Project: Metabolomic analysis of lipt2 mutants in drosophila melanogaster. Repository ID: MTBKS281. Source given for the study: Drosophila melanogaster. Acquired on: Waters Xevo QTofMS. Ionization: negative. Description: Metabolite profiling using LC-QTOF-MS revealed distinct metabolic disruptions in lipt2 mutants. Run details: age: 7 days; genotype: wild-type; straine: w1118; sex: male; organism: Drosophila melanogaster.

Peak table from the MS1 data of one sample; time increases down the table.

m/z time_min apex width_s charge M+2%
134.946 18.94 1.8e1 20 - -
104.959 18.94 5.1e0 6 - -
70.946 18.96 2.0e1 9 - -
160.849 18.96 3.0e0 5 - -
221.851 18.97 1.2e1 6 - -
351.958 18.97 4.1e0 4 - -
128.960 18.98 7.1e0 12 - -
220.919 18.99 1.0e1 8 - -
120.928 18.99 7.1e0 7 - -
170.913 18.99 6.1e0 6 - -
174.830 19.00 1.4e1 18 - -
242.969 19.00 5.1e0 13 - -
232.988 19.00 4.1e0 6 - -
168.842 19.03 2.4e1 6 - -
168.915 19.03 1.1e1 8 - -
200.095 19.03 1.0e1 10 - -
74.945 19.03 5.1e0 4 - -
332.687 19.03 4.1e0 6 - -
423.879 19.03 3.0e0 8 - -
192.959 19.04 1.9e1 8 - -
192.872 19.04 1.3e1 6 - -
197.807 19.04 1.2e1 6 - -
160.840 19.05 8.1e0 4 - -
114.055 19.05 3.0e0 6 - -
94.927 19.06 2.7e1 9 - -
194.876 19.06 1.2e1 6 - -
349.959 19.06 8.1e0 10 - -
314.740 19.06 4.1e0 8 - -
132.944 19.08 2.7e1 6 - -
118.928 19.08 1.3e1 14 - -
258.763 19.08 9.1e0 7 - -
154.905 19.10 4.1e0 4 - -
192.878 19.11 1.5e1 5 - -
168.837 19.12 2.9e1 11 - -
216.928 19.12 1.4e1 8 - -
202.096 19.12 1.3e1 4 - -
164.838 19.12 9.1e0 8 - -
104.952 19.12 4.1e0 7 - -
80.977 19.12 2.0e0 6 - -
182.834 19.13 1.4e1 7 - -
217.045 19.14 2.2e1 10 - -
192.955 19.14 1.7e1 5 - -
112.897 19.15 1.5e1 6 - -
160.846 19.15 1.1e1 12 - -
225.934 19.15 8.1e0 10 - -
119.038 19.15 8.1e0 6 - -
221.853 19.17 1.2e1 9 - -
159.843 19.17 5.1e0 10 - -
267.946 19.17 3.0e0 6 - -
300.752 19.18 4.1e0 6 - -
219.855 19.19 1.4e1 9 - -
200.095 19.20 2.7e1 8 - -
249.980 19.20 9.3e0 9 - -
181.070 19.21 1.6e1 8 - -
196.873 19.21 9.1e0 15 - -
118.933 19.22 1.4e1 20 - -
162.842 19.22 1.4e1 29 - -
134.940 19.22 9.1e0 8 - -
245.896 19.22 5.1e0 12 - -
60.020 19.22 2.0e0 4 - -
216.855 19.22 2.0e0 8 - -
172.828 19.24 2.7e1 7 - -
164.844 19.24 8.1e0 8 - -
170.913 19.25 7.1e0 13 - -
383.099 19.25 3.0e0 6 - -
202.096 19.26 1.7e1 10 - -
199.803 19.26 1.0e1 4 - -
146.874 19.26 8.1e0 12 - -
194.955 19.27 8.3e0 5 - -
254.955 19.27 3.0e0 6 - -
192.960 19.28 1.8e1 6 - -
190.861 19.28 1.0e1 4 - -
96.928 19.28 5.1e0 4 - -
245.896 19.28 5.1e0 12 - -
161.841 19.29 1.4e1 4 - -
216.929 19.29 1.2e1 18 - -
158.993 19.29 6.1e0 12 - -
377.079 19.29 4.1e0 6 - -
334.698 19.31 6.1e0 7 - -
219.046 19.31 5.1e0 6 - -
172.831 19.33 2.7e1 3 - -
217.048 19.33 2.2e1 5 - -
182.832 19.33 9.1e0 5 - -
119.035 19.33 9.1e0 6 - -
74.940 19.33 7.1e0 12 - -
142.016 19.33 5.1e0 7 - -
194.881 19.34 9.1e0 6 - -
217.004 19.35 2.2e1 6 - -
170.833 19.36 3.0e1 7 - -
195.815 19.36 1.3e1 3 - -
242.790 19.36 1.3e1 5 - -
112.985 19.36 7.5e0 6 - -
204.888 19.36 3.0e0 4 - -
142.973 19.38 2.2e1 9 - -
144.871 19.38 8.2e0 9 - -
299.007 19.38 4.1e0 5 - -
160.845 19.39 7.1e0 6 - -
958.148 19.39 3.0e0 5 - -
299.017 19.39 2.0e0 8 - -
172.834 19.41 3.1e1 12 - -
217.008 19.41 2.6e1 3 - -
197.813 19.41 1.8e1 13 - -
181.072 19.42 2.0e1 9 - -
142.023 19.43 8.1e0 7 - -
302.757 19.43 4.1e0 5 - -
217.052 19.45 2.0e1 9 - -
200.098 19.45 1.4e1 13 - -
253.926 19.45 2.0e0 8 - -
243.893 19.46 4.1e0 5 - -
266.785 19.46 3.0e0 4 - -
134.940 19.47 1.8e1 6 - -
112.897 19.47 1.2e1 7 - -
195.814 19.47 8.1e0 6 - -
181.835 19.47 2.0e0 9 - -
183.892 19.47 2.0e0 6 - -
194.877 19.48 1.2e1 6 - -
187.878 19.48 4.1e0 6 - -
217.007 19.50 2.4e1 6 - -
118.972 19.50 1.5e1 7 - -
102.959 19.50 9.1e0 14 - -
225.930 19.50 6.1e0 5 - -
168.917 19.52 1.0e1 9 - -
114.933 19.52 7.2e0 8 - -
196.876 19.54 7.1e0 6 - -
223.849 19.54 4.1e0 8 - -
184.827 19.55 1.0e1 7 - -
291.998 19.55 6.3e0 7 - -
168.839 19.56 2.2e1 11 - -
112.901 19.56 1.1e1 6 - -
242.972 19.56 9.1e0 6 - -
190.864 19.56 7.1e0 11 - -
333.992 19.56 2.0e0 6 - -
170.836 19.59 2.4e1 15 - -
118.930 19.59 2.1e1 15 - -
218.920 19.59 1.4e1 4 - -
174.830 19.59 1.3e1 5 - -
302.748 19.59 3.5e0 8 - -
716.402 19.59 2.0e0 4 - -
132.949 19.60 3.0e1 7 - -
219.044 19.60 8.1e0 3 - -
198.979 19.60 3.0e0 4 - -
203.886 19.61 6.1e0 8 - -
174.891 19.61 4.1e0 10 - -
96.921 19.62 7.1e0 10 - -
201.885 19.62 6.1e0 6 - -
202.988 19.63 1.4e1 15 - -
120.928 19.63 8.1e0 7 - -
197.800 19.63 5.1e0 6 - -
268.785 19.63 4.1e0 4 - -
132.949 19.64 3.0e1 7 - -
118.965 19.64 1.1e1 6 - -
510.860 19.64 2.0e0 7 - -
112.894 19.66 7.7e0 8 - -
243.905 19.66 7.5e0 6 - -
114.058 19.66 4.1e0 15 - -
291.993 19.67 8.1e0 6 - -
182.833 19.68 8.1e0 4 - -
158.991 19.69 1.6e1 16 - -
105.016 19.69 2.0e0 7 - -
252.916 19.69 2.0e0 7 - -
119.037 19.70 1.3e1 11 - -
192.876 19.70 1.0e1 11 - -
128.959 19.70 8.1e0 8 - -
352.939 19.71 4.3e0 6 - -
142.019 19.73 1.0e1 5 - -
166.862 19.74 4.1e0 9 - -
195.815 19.74 3.0e0 6 - -
172.829 19.75 1.6e1 6 - -
102.954 19.75 1.0e1 11 - -
244.965 19.75 8.1e0 6 - -
142.023 19.75 7.1e0 7 - -
174.112 19.75 3.0e0 4 - -
121.027 19.75 2.0e0 6 - -
134.946 19.76 1.4e1 6 - -
225.940 19.77 8.1e0 5 1 -
118.932 19.78 1.5e1 5 - -
104.954 19.78 5.1e0 6 - -
168.841 19.80 1.1e1 6 - -
196.875 19.80 8.8e0 7 - -
117.927 19.80 7.1e0 6 - -
223.020 19.81 5.1e0 8 - -
128.001 19.82 6.1e0 4 - -
238.997 19.82 5.4e0 4 - -
628.732 19.83 2.0e0 6 - -
202.991 19.84 1.8e1 8 - -
291.983 19.84 1.2e1 6 - -
112.898 19.84 9.1e0 6 - -
184.832 19.85 5.1e0 7 - -
102.959 19.87 8.1e0 8 - -
390.834 19.87 3.0e0 6 - -
218.003 19.88 5.1e0 2 - -
284.786 19.88 2.0e0 6 - -
132.945 19.89 3.1e1 6 - -
249.980 19.89 1.6e1 6 - -
130.952 19.89 2.0e0 6 - -
274.040 19.90 2.0e0 5 - -
120.929 19.91 7.1e0 8 - -
450.913 19.91 3.7e0 6 - -
184.092 19.92 5.1e0 4 - -
